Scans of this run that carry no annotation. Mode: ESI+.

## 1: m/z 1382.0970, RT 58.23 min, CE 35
M/Z Relative
1353.2969 1.00

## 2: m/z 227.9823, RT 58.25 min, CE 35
M/Z Relative
186.8890 1.00
210.1756 0.06

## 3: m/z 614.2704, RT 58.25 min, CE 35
M/Z Relative
345.1271 0.13
358.7717 0.31
386.3422 0.14
403.3865 0.16
429.3144 0.12
432.2437 0.24
453.3600 0.24
493.3105 0.13
506.3755 0.13
552.3452 0.14
559.5670 0.21
573.1224 0.24
595.9808 0.25
596.6899 1.00

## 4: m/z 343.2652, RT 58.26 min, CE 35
M/Z Relative
301.9786 0.05
325.3728 1.00

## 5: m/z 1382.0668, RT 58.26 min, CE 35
M/Z Relative
1345.8973 1.00
1364.0841 0.33

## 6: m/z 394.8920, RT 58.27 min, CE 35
M/Z Relative
186.1624 0.07
307.2435 0.05
333.3701 0.05
334.9545 0.06
348.9311 0.05
350.0914 0.05
365.3877 0.06
366.3024 0.07
376.4143 0.40
377.3124 1.00
378.9563 0.05
381.2913 0.07
388.7379 0.10
390.9711 0.05

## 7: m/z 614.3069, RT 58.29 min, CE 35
M/Z Relative
482.5256 0.24
525.6623 0.22
542.6437 0.21
554.6292 0.16
567.0311 0.18
568.1929 0.32
569.9224 0.18
576.3402 0.27
577.5325 0.13
578.3615 0.24
579.0364 0.14
595.7941 1.00
596.6329 0.87
597.4918 0.52

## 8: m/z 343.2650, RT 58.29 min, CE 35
M/Z Relative
324.3440 0.12
325.3350 1.00

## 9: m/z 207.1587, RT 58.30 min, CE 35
M/Z Relative
88.9700 0.23
133.1032 0.45
137.1625 0.06
145.0755 0.32
150.9910 1.00
161.0914 0.04
166.0170 0.09
189.1816 0.15

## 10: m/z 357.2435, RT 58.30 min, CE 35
M/Z Relative
315.7238 0.11
321.3465 0.11
339.4059 1.00

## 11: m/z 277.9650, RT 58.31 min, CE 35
M/Z Relative
177.0588 0.15
179.2157 0.14
200.9419 0.08
217.2029 0.08
218.9612 0.24
220.9521 0.11
222.7520 0.15
231.1813 0.28
235.2302 0.84
236.2993 0.13
237.0536 1.00
247.9658 0.08
259.2042 0.13
260.3254 0.29

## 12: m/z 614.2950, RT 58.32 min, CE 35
M/Z Relative
434.9209 0.50
539.1490 0.22
544.2585 0.39
559.6183 0.29
568.0185 0.71
570.0696 0.30
572.9968 0.36
579.3790 0.28
590.1689 0.24
593.3096 0.42
595.0695 0.65
595.8925 1.00
596.6405 0.31
600.0375 0.23

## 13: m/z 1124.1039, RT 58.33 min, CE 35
M/Z Relative
746.9150 0.73
892.6118 1.00
990.2366 0.41
991.6116 0.58
1025.9672 0.27
1079.5156 0.99
1088.1001 0.41
1105.5239 0.31

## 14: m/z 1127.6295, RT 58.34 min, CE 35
M/Z Relative
1056.4430 0.51
1107.6112 0.15
1109.3770 1.00

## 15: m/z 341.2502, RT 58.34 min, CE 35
M/Z Relative
323.2596 1.00

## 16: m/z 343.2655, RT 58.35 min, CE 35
M/Z Relative
301.8997 0.05
307.2834 0.05
325.3033 1.00

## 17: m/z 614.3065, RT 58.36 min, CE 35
M/Z Relative
352.2000 0.29
447.1184 0.16
459.8436 0.15
514.0480 0.20
529.2239 0.20
533.0939 0.27
537.6213 0.13
568.0561 0.18
569.5753 0.16
573.5483 0.12
585.3134 0.12
595.4292 0.62
596.3519 1.00
605.4008 0.11

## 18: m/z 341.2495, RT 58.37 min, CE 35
M/Z Relative
135.0945 0.04
323.2339 1.00

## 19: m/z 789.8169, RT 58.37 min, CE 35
M/Z Relative
330.2292 0.12
587.4108 0.35
677.6765 0.38
688.0652 0.49
709.7415 0.13
730.2982 0.35
741.6069 0.18
750.7664 0.35
754.5207 0.55
755.8344 0.31
770.5849 0.52
771.7488 1.00
777.3656 0.25
781.3821 0.44

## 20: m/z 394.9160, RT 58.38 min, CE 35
M/Z Relative
173.0872 0.08
229.0340 0.07
265.3220 0.04
293.0541 0.05
337.1707 0.04
349.0539 0.12
352.0292 0.08
354.1400 0.06
364.4505 0.12
376.4120 0.35
377.3939 1.00
379.9598 0.04

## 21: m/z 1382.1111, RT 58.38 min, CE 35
M/Z Relative
1380.0875 1.00

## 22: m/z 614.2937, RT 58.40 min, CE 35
M/Z Relative
286.7974 0.32
345.8495 0.17
433.1088 0.20
515.4529 0.20
541.3301 0.22
552.9890 0.18
567.8936 0.47
572.9942 0.36
577.3135 0.48
582.3170 0.37
595.9951 1.00
597.1127 0.20
598.7049 0.17
605.8736 0.18

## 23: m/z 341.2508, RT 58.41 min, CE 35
M/Z Relative
300.0071 0.05
323.2338 1.00

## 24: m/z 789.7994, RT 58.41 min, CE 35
M/Z Relative
553.1553 0.05
615.5001 0.07
634.3740 0.07
689.3057 0.15
693.1630 0.50
705.9713 0.15
725.2204 0.07
742.8912 0.24
753.0751 1.00
754.7841 0.13
771.7380 0.78

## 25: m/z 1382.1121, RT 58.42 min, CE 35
M/Z Relative
1229.9973 0.44
1302.6816 1.00

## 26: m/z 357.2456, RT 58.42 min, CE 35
M/Z Relative
315.7298 0.08
321.1740 0.06
339.2843 1.00
340.2307 0.04

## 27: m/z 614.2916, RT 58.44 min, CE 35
M/Z Relative
384.3899 0.14
467.0709 0.35
492.8530 0.11
499.8856 0.67
556.3433 0.20
567.8046 0.29
569.3152 0.23
571.0663 0.16
573.0458 0.51
576.4579 0.40
591.1656 0.20
595.4713 0.57
596.3680 1.00
605.6304 0.39

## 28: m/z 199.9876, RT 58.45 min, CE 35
M/Z Relative
158.8583 1.00

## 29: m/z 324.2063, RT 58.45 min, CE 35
M/Z Relative
268.1568 0.58
269.1563 1.00
307.2908 0.08

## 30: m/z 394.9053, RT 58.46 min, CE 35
M/Z Relative
181.0309 0.06
205.2387 0.05
335.2559 0.06
336.3567 0.04
348.3880 0.09
349.7368 0.06
351.2198 0.06
359.2480 0.06
376.3231 0.45
377.3708 1.00
381.3135 0.10

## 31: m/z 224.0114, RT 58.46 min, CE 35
M/Z Relative
153.0127 0.08
182.8732 1.00
200.8602 0.05
205.0497 0.05
206.9881 0.31
208.1182 0.19

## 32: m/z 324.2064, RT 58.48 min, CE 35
M/Z Relative
212.1594 0.04
268.1396 1.00

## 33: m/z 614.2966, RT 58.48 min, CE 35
M/Z Relative
242.1143 0.15
397.4869 0.13
450.0583 0.14
553.5059 0.29
555.4816 0.13
568.2765 0.57
569.9313 0.32
570.7798 0.14
577.8267 0.21
580.6255 0.19
590.1175 0.14
595.6614 1.00
596.6452 0.79
604.3568 0.38

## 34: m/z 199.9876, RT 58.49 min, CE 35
M/Z Relative
158.9206 1.00

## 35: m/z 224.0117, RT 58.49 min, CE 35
M/Z Relative
152.0369 0.05
182.9456 1.00
206.2066 0.04
207.0218 0.25
208.0473 0.19
208.9669 0.05

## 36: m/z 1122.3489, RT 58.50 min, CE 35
M/Z Relative
655.1204 0.10
678.4371 0.07
679.0901 0.06
759.4413 0.06
778.0603 0.18
789.8505 0.09
878.1582 0.30
879.0970 0.09
890.1569 0.69
891.2965 0.11
990.1566 1.00
991.1428 0.22
1110.8660 0.08
1118.8553 0.05

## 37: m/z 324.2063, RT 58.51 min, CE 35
M/Z Relative
268.1476 1.00

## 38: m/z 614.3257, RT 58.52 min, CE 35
M/Z Relative
231.2013 0.38
357.8474 0.41
463.3610 0.63
514.1122 0.73
546.5837 0.25
552.5750 0.52
562.7347 0.25
568.1152 0.25
594.6423 0.24
596.2709 0.89
597.4165 0.75
602.0513 0.33
604.4300 0.30
605.9695 1.00

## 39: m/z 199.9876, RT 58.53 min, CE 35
M/Z Relative
158.8685 1.00

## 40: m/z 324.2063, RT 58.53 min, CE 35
M/Z Relative
268.1890 0.68
269.1868 1.00
307.2889 0.10

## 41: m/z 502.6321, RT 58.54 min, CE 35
M/Z Relative
246.2032 0.10
431.2869 0.26
438.2304 0.27
441.4042 0.11
444.8853 0.12
448.8659 0.14
450.3513 0.15
457.3603 0.10
460.0489 0.10
460.7632 0.26
464.3081 0.09
478.1955 0.21
484.3547 1.00
485.4058 0.40

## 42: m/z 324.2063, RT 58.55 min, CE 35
M/Z Relative
268.1436 1.00

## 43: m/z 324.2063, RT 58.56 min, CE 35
M/Z Relative
268.1301 0.78
269.2369 1.00
307.2275 0.12

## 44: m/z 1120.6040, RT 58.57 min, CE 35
M/Z Relative
878.0023 0.68
894.8024 0.29
979.6384 0.14
989.8782 0.24
1013.9043 0.45
1037.7604 0.38
1084.9442 1.00
1102.9094 0.34
1112.7623 0.09

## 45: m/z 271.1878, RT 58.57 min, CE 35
M/Z Relative
142.8840 0.04
147.0674 0.11
175.0356 0.04
177.1052 0.06
195.1759 0.05
229.1330 0.13
253.2203 1.00

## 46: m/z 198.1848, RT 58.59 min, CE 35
M/Z Relative
69.0586 0.52
81.0235 0.57
83.0212 1.00
92.9492 0.37
94.9995 0.50
96.9971 0.89
100.0069 0.36
107.0907 0.57
111.0979 0.43
114.0466 0.34
121.1056 0.47
128.0124 0.32
156.9613 0.41
180.0782 0.36

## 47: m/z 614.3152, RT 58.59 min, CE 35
M/Z Relative
352.0988 0.58
423.4633 0.31
455.5302 0.36
464.8469 0.28
475.3161 0.38
508.1343 0.55
554.8537 0.27
560.4534 0.41
590.3084 0.67
592.8333 0.37
593.9603 0.66
595.6249 1.00
596.4445 0.95
597.6819 0.50

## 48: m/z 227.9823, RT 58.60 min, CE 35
M/Z Relative
186.9292 1.00
206.8861 0.06
210.0831 0.13

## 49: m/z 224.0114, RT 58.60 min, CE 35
M/Z Relative
153.1035 0.04
182.9617 1.00
200.8156 0.05
206.0915 0.04
206.9934 0.16
208.1138 0.14

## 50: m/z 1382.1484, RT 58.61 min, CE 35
M/Z Relative
1338.1071 1.00
1364.5652 0.67

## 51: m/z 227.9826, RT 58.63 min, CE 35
M/Z Relative
186.9482 1.00
210.2118 0.09

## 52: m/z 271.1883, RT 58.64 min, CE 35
M/Z Relative
94.9785 0.04
147.0884 0.07
165.0186 0.04
229.1418 0.09
230.0201 0.09
253.1373 1.00

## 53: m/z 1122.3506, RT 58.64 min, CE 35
M/Z Relative
646.2462 0.08
666.1896 0.06
667.0152 0.06
765.9484 0.08
770.3571 0.09
778.3608 0.10
878.1907 0.35
879.1847 0.10
890.2206 0.24
899.3347 0.09
970.0348 0.09
990.2007 1.00
991.2040 0.44
1107.5292 0.10

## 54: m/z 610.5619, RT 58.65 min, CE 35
M/Z Relative
345.2961 0.13
450.7357 0.26
462.4095 0.17
549.9660 0.21
563.7442 0.36
580.1961 0.12
582.9235 0.36
584.0446 0.20
590.6855 0.33
592.0632 1.00
592.8847 0.77
593.7413 0.16
594.8660 0.32
610.5558 0.34

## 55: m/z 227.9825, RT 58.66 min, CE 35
M/Z Relative
186.9666 1.00
210.1191 0.10

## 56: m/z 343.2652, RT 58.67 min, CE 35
M/Z Relative
109.0406 0.10
123.0963 0.09
151.0408 0.11
165.1463 0.09
219.0416 0.09
229.1405 0.11
237.2017 0.10
239.2356 0.14
297.3126 0.27
301.7575 0.53
307.2011 0.30
314.3235 1.00
315.3116 0.23
323.3152 0.16

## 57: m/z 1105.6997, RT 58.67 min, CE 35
M/Z Relative
972.4735 0.11
1011.0315 0.35
1043.8989 0.20
1061.0515 0.17
1064.5248 0.13
1067.7917 1.00
1082.1980 0.46

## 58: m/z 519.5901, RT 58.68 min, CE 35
M/Z Relative
281.1237 0.17
373.1197 0.18
375.1125 0.48
421.2932 0.81
429.4673 0.17
457.4159 0.43
460.2569 0.34
473.0483 0.24
475.9321 0.23
477.1807 0.23
484.3791 0.51
497.7584 0.70
501.0899 1.00
502.3915 0.33

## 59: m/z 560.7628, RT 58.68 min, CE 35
M/Z Relative
254.0479 0.35
463.0630 0.30
487.5524 0.23
491.8322 0.41
498.2361 0.21
504.8270 0.16
517.0336 0.24
525.0866 0.96
531.8315 0.23
542.1115 1.00
543.1003 0.93
543.7534 0.31
545.2477 0.39
552.0304 0.16

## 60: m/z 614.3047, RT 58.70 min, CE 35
M/Z Relative
347.1595 0.63
357.1767 0.75
522.8391 0.72
554.6031 0.54
556.8561 0.86
567.3606 0.50
568.0215 0.45
569.2337 1.00
572.9509 0.50
576.3234 0.55
587.8806 0.42
596.2198 0.69
597.0488 0.61
604.0502 0.41

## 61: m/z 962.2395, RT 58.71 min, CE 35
M/Z Relative
826.1516 0.55
833.0096 0.35
881.3318 0.18
894.3440 0.11
905.0806 0.13
916.5524 0.37
923.6953 0.31
925.8253 1.00
943.9844 0.48
944.8063 0.16
946.3956 0.21
951.3733 0.16

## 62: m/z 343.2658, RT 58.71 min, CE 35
M/Z Relative
307.3560 0.06
325.2485 1.00

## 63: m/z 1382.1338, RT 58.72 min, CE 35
M/Z Relative
1131.3798 0.24
1204.5336 1.00
1326.4519 0.85

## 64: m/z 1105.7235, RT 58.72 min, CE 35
M/Z Relative
817.6906 0.07
1015.3722 1.00
1038.6360 0.25
1051.4807 0.14
1058.9283 0.41
1061.4706 0.25
1069.6383 0.56
1087.1002 0.69
1090.0090 0.10

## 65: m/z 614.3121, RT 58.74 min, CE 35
M/Z Relative
291.1672 0.11
331.4019 0.13
471.4756 0.14
526.6526 0.12
550.8959 0.27
559.2548 0.20
561.0815 0.12
567.8754 0.27
570.9559 0.17
594.3240 0.14
595.8968 1.00
596.8043 0.17
603.2056 0.11
607.6288 0.30

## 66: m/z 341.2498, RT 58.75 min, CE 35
M/Z Relative
121.1571 0.05
135.0525 0.06
149.1238 0.04
247.2783 0.04
323.2235 1.00

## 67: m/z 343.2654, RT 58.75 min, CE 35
M/Z Relative
314.3531 0.09
324.6728 0.10
325.2965 1.00

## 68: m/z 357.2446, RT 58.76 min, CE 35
M/Z Relative
315.9131 0.14
321.2406 0.07
339.2528 1.00

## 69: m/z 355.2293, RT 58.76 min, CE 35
M/Z Relative
313.2352 0.05
313.8919 0.40
326.3420 0.23
337.2983 1.00

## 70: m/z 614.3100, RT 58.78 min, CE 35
M/Z Relative
300.0334 0.29
381.1569 0.29
413.2570 0.49
424.2484 0.29
529.3765 0.52
533.5098 0.38
535.6293 1.00
550.3096 0.43
568.3172 0.81
572.7303 0.40
583.4736 0.47
596.7301 0.94
598.6342 0.31
605.8984 0.40

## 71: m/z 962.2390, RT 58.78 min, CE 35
M/Z Relative
862.1432 0.17
873.8975 0.36
887.7284 0.25
889.3045 0.90
924.0540 1.00
940.6326 0.77
944.4685 0.72

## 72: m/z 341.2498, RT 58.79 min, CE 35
M/Z Relative
121.0297 0.05
135.0361 0.04
147.0208 0.05
247.2067 0.06
295.2860 0.04
305.3187 0.05
323.2407 1.00

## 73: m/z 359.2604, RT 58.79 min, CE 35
M/Z Relative
305.3751 0.05
312.3641 0.04
313.2963 0.09
317.3522 0.05
318.1420 0.05
323.2662 0.29
338.7267 0.05
341.3389 1.00
342.4255 0.05

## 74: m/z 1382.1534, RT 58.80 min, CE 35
M/Z Relative
1225.5579 1.00
1262.8650 0.37
1380.0856 0.44

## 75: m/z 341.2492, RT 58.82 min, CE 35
M/Z Relative
247.1979 0.05
323.2551 1.00

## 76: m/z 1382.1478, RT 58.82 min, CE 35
M/Z Relative
1165.2151 0.80
1241.0205 1.00
1363.5120 0.17

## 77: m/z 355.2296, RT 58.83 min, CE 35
M/Z Relative
313.8969 0.36
319.3392 0.07
331.1305 0.08
336.3851 0.28
337.2587 1.00

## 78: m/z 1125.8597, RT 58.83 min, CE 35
M/Z Relative
1013.9785 0.37
1108.0018 1.00

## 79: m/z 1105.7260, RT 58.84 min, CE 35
M/Z Relative
553.3679 0.35
851.4265 0.22
942.5264 0.40
1005.8608 0.09
1043.8802 0.36
1055.2229 0.29
1061.0135 1.00
1086.9919 0.89

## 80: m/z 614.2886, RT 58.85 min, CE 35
M/Z Relative
214.2107 0.30
222.1518 0.23
253.1820 0.32
311.3845 0.24
424.4423 0.32
508.6644 0.29
517.9104 0.28
567.8718 0.54
568.9448 0.80
572.6974 0.57
577.8287 0.59
588.6520 0.21
596.3256 1.00
604.5867 0.41

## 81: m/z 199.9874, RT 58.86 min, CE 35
M/Z Relative
158.9550 1.00
183.1474 0.04

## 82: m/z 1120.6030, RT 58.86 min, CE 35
M/Z Relative
678.1777 0.13
990.1522 0.77
1075.0170 0.08
1076.5237 1.00
1105.2871 0.50

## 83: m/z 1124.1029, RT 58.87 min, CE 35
M/Z Relative
434.1042 0.27
779.6254 0.21
831.6393 0.46
883.6334 0.38
989.7645 0.34
992.1761 1.00
1103.2256 0.86
1106.1787 0.56
1108.4358 0.15

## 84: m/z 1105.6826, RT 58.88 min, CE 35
M/Z Relative
895.9878 1.00
1046.5747 0.32
1070.0779 0.55
1074.1970 0.81
1092.4574 0.51

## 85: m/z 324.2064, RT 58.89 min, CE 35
M/Z Relative
268.1858 1.00

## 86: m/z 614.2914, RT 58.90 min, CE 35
M/Z Relative
231.1064 0.16
262.9218 0.33
437.2288 0.19
478.0865 0.51
489.4537 0.23
518.4785 0.20
569.6932 0.30
577.3548 0.18
578.6696 0.37
588.1414 0.36
593.7802 0.19
595.6792 1.00
596.8706 0.57
602.0158 0.22

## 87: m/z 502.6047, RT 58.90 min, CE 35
M/Z Relative
336.9413 0.08
370.2187 0.26
402.8930 0.27
417.2096 0.08
429.3200 0.11
448.7676 0.20
456.6732 0.10
458.8307 0.13
460.9313 0.21
470.4605 0.17
482.5028 0.07
484.3731 1.00
485.3510 0.24
493.4073 0.17

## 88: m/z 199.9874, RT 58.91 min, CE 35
M/Z Relative
158.8844 1.00
183.0760 0.06

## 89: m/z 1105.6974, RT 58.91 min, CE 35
M/Z Relative
861.3538 0.43
1074.6849 0.16
1087.7255 1.00

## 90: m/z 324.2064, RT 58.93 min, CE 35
M/Z Relative
268.1713 1.00

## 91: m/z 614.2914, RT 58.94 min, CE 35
M/Z Relative
233.2431 0.08
445.0067 0.07
518.3016 0.07
528.0312 0.09
557.2679 0.18
567.8602 0.39
573.1017 0.13
580.3733 0.14
581.4138 0.08
585.4232 0.24
592.2364 0.06
595.8931 0.60
596.4941 1.00
614.2975 0.18

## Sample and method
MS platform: LTQ-FT (Thermo Fisher Scientific)
Run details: blank injection
Data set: LC-MS analysis of parsley
